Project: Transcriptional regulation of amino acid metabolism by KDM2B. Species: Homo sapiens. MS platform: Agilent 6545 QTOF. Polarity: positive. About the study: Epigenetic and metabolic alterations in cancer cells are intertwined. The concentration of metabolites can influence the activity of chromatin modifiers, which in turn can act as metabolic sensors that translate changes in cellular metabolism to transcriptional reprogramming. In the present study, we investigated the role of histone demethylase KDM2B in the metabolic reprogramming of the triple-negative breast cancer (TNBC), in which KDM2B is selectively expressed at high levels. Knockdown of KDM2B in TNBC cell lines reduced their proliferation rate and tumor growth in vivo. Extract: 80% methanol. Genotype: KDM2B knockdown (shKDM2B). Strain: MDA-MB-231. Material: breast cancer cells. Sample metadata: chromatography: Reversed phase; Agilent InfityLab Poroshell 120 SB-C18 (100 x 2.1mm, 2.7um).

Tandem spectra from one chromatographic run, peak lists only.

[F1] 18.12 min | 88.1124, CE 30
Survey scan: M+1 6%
55.055 56
56.059 7
60.082 7
70.066 100
72.999 5

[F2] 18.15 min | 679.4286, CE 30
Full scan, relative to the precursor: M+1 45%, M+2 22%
57.071 6
399.114 4
455.179 30
456.184 5
511.246 100
512.245 19

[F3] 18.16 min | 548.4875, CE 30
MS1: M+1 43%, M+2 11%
57.071 10
71.086 4
107.049 14
124.972 4
140.967 5
149.059 12
181.036 10
199.045 22
237.097 4
255.108 7
345.266 8
361.255 8
363.276 100
364.277 14
377.292 6
379.269 21
401.324 6
417.318 6
419.340 48
420.336 8
435.330 7
475.401 6

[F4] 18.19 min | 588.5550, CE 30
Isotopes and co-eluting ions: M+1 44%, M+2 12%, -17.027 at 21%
57.071 20
71.086 10
181.036 8
183.052 10
195.050 13
199.045 38
200.972 17
216.964 55
237.097 11
239.113 14
255.108 33
257.032 15
347.277 100
348.280 14
361.295 13
363.277 64
364.276 9
377.290 12
401.327 8
403.345 42
404.346 9
419.341 100
420.337 17
433.351 8
435.329 11
437.259 21
475.403 22
588.561 8

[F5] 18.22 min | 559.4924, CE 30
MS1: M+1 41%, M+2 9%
122.993 6
138.988 11
141.004 4
156.999 14
181.070 11
197.065 7
237.134 8
359.277 4
375.273 7
377.289 100
378.292 14
391.306 6
393.287 5
415.345 7
433.356 77
434.359 12
489.418 12

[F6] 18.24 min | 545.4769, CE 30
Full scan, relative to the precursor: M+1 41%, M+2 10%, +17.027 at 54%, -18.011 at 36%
122.993 5
138.988 12
141.004 5
156.999 19
181.070 10
197.065 11
237.134 7
253.130 4
363.276 9
375.274 7
377.289 100
378.292 14
391.306 5
393.287 7
415.344 4
431.334 4
433.357 70
434.360 13
489.419 10

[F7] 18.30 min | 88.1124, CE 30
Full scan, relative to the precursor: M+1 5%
55.055 68
56.059 9
60.082 5
70.066 100

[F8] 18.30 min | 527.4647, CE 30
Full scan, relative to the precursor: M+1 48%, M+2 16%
122.993 5
138.988 15
141.004 13
156.999 60
171.014 8
172.993 9
181.070 14
197.065 10
237.134 5
358.304 4
375.273 11
377.289 100
378.292 13
391.306 8
393.287 5
414.368 12
415.365 5
433.356 30
470.427 14
471.426 7

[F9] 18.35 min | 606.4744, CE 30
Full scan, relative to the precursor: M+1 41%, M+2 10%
57.071 11
71.086 6
85.102 4
198.954 6
200.971 30
214.986 7
216.966 78
217.964 5
230.981 13
234.974 11
241.037 15
257.032 47
258.032 6
271.049 6
273.026 9
279.091 11
297.099 5
313.094 5
383.139 9
421.261 6
437.259 64
438.257 11
439.199 45
453.252 10
493.323 6
495.263 100
547.346 4
551.330 8

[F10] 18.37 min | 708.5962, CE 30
57.071 10
213.023 7
269.086 11
325.148 9
409.240 18
411.258 36
412.256 7
439.202 11
464.313 14
465.310 21
467.318 100
468.325 23
481.344 9
483.315 7
495.263 86
496.267 18
520.379 6
521.372 34
522.368 8
523.388 47
524.388 12
539.373 7
551.328 71
552.340 14
579.445 8
607.393 24
672.567 12
673.571 16

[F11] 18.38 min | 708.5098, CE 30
57.071 9
269.087 11
325.149 8
409.241 15
411.257 35
412.264 7
427.253 8
439.202 11
463.309 6
464.315 12
465.302 24
467.317 100
468.325 20
481.341 13
495.263 97
496.267 15
520.379 6
521.371 37
523.387 45
524.387 8
539.382 6
551.329 86
552.336 14
579.450 9
607.394 27
608.400 7
672.563 20
673.575 16

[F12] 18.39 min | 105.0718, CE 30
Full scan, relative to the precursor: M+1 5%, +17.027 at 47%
58.066 13
60.082 100
61.085 6
69.965 16
72.050 5
73.046 54
91.057 68

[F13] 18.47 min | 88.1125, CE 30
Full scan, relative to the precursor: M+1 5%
55.055 74
56.059 9
60.082 7
70.066 100
72.999 5

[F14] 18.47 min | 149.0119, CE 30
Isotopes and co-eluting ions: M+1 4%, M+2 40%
56.915 21
77.925 18
84.961 100

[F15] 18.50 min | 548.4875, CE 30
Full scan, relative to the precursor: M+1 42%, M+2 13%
57.071 11
71.086 5
107.050 14
149.059 13
181.036 6
199.045 24
237.096 4
255.108 8
305.140 5
345.267 5
361.260 9
363.276 100
364.277 13
377.291 8
379.268 21
417.319 6
419.340 57
420.336 10
435.328 7
475.402 6

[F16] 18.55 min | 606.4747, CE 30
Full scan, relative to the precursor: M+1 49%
200.971 7
216.966 15
257.031 8
383.141 8
437.260 12
439.199 47
495.263 100
551.329 7

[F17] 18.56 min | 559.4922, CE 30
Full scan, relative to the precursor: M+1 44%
138.987 5
141.003 5
156.998 22
181.071 11
197.065 8
237.135 8
375.274 7
377.289 100
378.292 14
391.305 9
393.287 5
433.357 79
434.359 15
489.418 12

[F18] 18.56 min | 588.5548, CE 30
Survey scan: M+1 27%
57.071 26
69.927 37
113.133 8
181.034 8
183.051 16
195.050 8
199.045 53
200.969 11
205.103 9
216.964 50
223.117 11
239.114 15
255.108 30
257.036 10
347.282 100
348.279 15
361.295 8
363.277 56
377.289 12
403.345 35
417.312 10
419.340 85
420.344 14
433.348 13
435.332 9
470.814 9
475.401 15
542.389 8

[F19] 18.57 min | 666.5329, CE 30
57.071 33
69.946 9
227.021 13
243.019 19
265.076 10
267.089 13
283.086 40
299.080 30
339.148 11
407.246 36
423.244 18
440.205 18
441.205 18
448.736 9
463.309 100
464.313 18
477.324 11
479.309 76
480.305 19
496.267 33
497.275 67
498.279 50
517.363 10
519.369 52
520.379 12
535.365 16
553.334 18
575.432 35

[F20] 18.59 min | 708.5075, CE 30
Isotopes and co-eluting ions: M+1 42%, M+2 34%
113.141 7
340.151 7
409.240 10
411.258 18
439.199 11
467.316 42
495.264 100
496.267 16
521.371 15
523.387 13
524.376 7
551.331 98
552.336 21
607.390 24
608.385 9
612.534 7
672.560 11

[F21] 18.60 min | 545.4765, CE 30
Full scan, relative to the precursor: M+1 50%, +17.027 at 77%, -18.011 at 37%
138.988 5
141.004 6
156.999 22
181.071 11
197.065 10
237.135 7
363.276 9
375.275 7
377.290 100
378.293 14
391.307 8
393.286 5
433.357 70
434.351 11
489.419 10

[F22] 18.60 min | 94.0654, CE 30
53.039 1
56.980 1
61.029 2
67.055 3
73.046 1
94.066 100

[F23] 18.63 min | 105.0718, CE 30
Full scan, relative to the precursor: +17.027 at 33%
58.066 5
60.082 29
72.050 5
73.046 56
90.061 7
91.057 100

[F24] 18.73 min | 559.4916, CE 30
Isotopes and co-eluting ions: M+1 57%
138.988 5
141.002 5
156.997 18
172.993 5
181.070 14
197.065 12
237.135 10
375.275 9
377.290 100
378.292 24
391.305 7
393.280 5
433.350 76
434.353 16
489.420 12

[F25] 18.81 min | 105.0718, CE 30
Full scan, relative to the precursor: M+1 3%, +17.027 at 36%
60.082 14
72.050 5
73.046 65
90.061 8
91.057 100
105.071 11

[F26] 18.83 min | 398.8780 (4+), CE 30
140.143 100
141.147 10
248.901 4
545.490 11
545.989 4
601.551 13
602.055 16
602.550 5
657.627 9
658.120 15
671.123 5
672.130 4
950.839 7
951.840 5
1062.954 13
1063.975 9
1175.076 6
1176.108 9
1202.085 4

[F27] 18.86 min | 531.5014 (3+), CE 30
140.143 100
141.147 8
167.839 4
174.360 4
183.143 4
221.014 4
330.913 5
363.277 9
414.528 5
441.663 5
460.278 5
474.018 6
615.058 12
671.123 13
671.618 9
727.173 8
950.839 5
1050.478 5
1062.988 7
1063.975 6
1089.985 10
1090.976 7
1138.730 6
1202.085 14
1203.113 12
1314.239 16
1315.234 12
1340.240 7

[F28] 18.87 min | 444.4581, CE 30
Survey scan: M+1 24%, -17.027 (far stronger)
52.038 33
57.071 32
62.990 65
71.086 83
77.006 52
85.102 45
90.931 34
112.970 30
113.133 38
117.074 100
175.114 43
230.788 32
283.282 40
301.290 93
309.211 35
315.307 57
357.354 79
382.713 34

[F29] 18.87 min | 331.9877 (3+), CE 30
70.806 9
71.086 9
75.027 16
77.006 12
93.038 14
95.017 15
97.102 8
98.985 65
109.032 7
117.074 33
119.052 8
131.090 15
135.083 12
140.144 100
141.147 7
145.104 8
147.084 10
149.099 7
281.267 15
282.267 10
299.277 35
300.276 9
371.851 10
427.907 12
428.411 9
603.561 14
715.669 15
716.687 8

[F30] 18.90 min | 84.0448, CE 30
55.055 10
56.050 22
56.966 3
70.901 3
71.952 3
84.045 100

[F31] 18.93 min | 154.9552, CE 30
90.904 90
95.087 6
108.915 10
109.101 4
113.019 77
122.930 100
127.035 9
140.941 86
154.956 14

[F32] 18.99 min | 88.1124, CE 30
55.055 4
56.050 6
70.066 100
72.999 19

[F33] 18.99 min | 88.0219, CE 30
55.055 5
56.050 5
70.066 100
72.999 17

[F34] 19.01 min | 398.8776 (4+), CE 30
140.143 100
141.146 10
545.489 11
545.989 4
601.553 15
602.056 14
657.608 10
658.120 11
658.619 5
950.833 9
951.840 5
1062.955 16
1063.979 9
1175.069 8
1176.076 7
1202.085 6

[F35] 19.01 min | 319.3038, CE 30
126.932 4
140.143 69
218.868 5
226.891 7
232.541 5
236.879 8
246.862 14
264.871 100
272.865 13
278.888 12
282.884 53
290.879 8

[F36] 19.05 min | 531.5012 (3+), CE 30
140.143 100
141.147 8
615.058 5
671.123 9
672.113 5
727.694 12
950.839 5
1062.955 8
1063.975 5
1088.996 5
1089.985 10
1090.976 7
1175.076 6
1202.085 14
1203.113 14
1228.115 6
1229.136 4
1314.239 12
1315.234 10
1541.347 4

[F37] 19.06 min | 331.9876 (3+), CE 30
71.086 8
75.027 10
77.006 14
93.038 16
95.017 14
98.984 37
109.032 8
117.074 38
119.052 7
131.089 24
133.068 10
135.083 14
140.144 100
141.147 7
147.083 14
149.099 10
174.993 6
176.988 6
281.266 15
282.271 7
299.276 31
300.276 10
371.851 13
427.916 10
603.549 19
604.561 6
715.671 17
716.687 7

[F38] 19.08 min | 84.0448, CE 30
55.055 7
56.050 20
56.966 1
71.952 3
84.045 100

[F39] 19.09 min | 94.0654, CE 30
53.039 5
61.029 5
62.930 3
94.066 100

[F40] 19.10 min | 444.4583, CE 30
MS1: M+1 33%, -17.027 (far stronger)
57.071 59
60.043 26
62.990 29
71.086 35
75.027 65
85.102 60
93.038 35
95.043 28
117.074 86
131.088 45
152.057 44
240.283 30
301.290 86
315.307 63
351.763 35
357.354 100

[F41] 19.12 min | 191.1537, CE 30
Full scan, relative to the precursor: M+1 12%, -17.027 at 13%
57.071 1
59.050 1
93.037 1
127.957 3
128.951 1
145.967 7
148.113 23
159.982 1
163.978 2
191.154 100

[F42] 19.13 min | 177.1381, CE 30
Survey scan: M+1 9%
84.961 8
88.022 4
90.018 3
100.958 4
114.956 2
116.953 6
117.960 3
118.968 3
119.975 5
131.036 1
132.028 2
134.097 29
134.963 2
149.023 2
177.138 100

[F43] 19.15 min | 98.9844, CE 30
55.055 1
58.029 1
71.050 1
80.975 1
83.086 1
98.985 100

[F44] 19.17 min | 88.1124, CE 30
56.050 4
70.066 100
72.999 13

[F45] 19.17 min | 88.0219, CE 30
70.066 100
72.999 11

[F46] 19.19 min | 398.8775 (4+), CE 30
140.143 100
141.148 8
545.493 8
601.551 18
602.058 12
602.564 4
657.622 10
658.126 8
658.620 4
950.834 8
951.840 5
1062.959 18
1063.962 8
1089.985 4
1175.075 10
1176.100 7
1202.085 4

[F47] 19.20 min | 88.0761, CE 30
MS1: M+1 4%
56.050 1
70.066 27
72.999 3
88.076 100

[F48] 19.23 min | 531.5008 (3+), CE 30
140.143 100
141.147 11
183.107 4
208.662 4
239.367 5
293.027 5
671.123 11
671.618 8
703.108 5
727.173 5
741.172 6
1063.975 10
1089.985 8
1175.114 8
1202.085 15
1203.113 18
1228.074 6
1229.095 6
1314.239 14
1315.234 17
1316.275 6

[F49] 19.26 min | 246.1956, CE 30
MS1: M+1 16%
57.071 3
58.066 4
70.900 5
86.970 2
93.037 3
95.016 2
158.097 8
183.914 6
186.921 3
189.139 3
200.109 2
201.139 3
201.923 3
202.125 3
203.153 9
208.882 5
217.955 7
226.895 4
246.198 100

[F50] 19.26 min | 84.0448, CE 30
55.055 5
56.050 20
71.952 1
84.045 100

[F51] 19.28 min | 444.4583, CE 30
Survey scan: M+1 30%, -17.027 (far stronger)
57.071 44
68.932 32
71.086 39
75.027 44
85.102 61
98.894 27
117.074 64
131.088 30
152.057 100
301.290 73
315.307 51
357.354 67
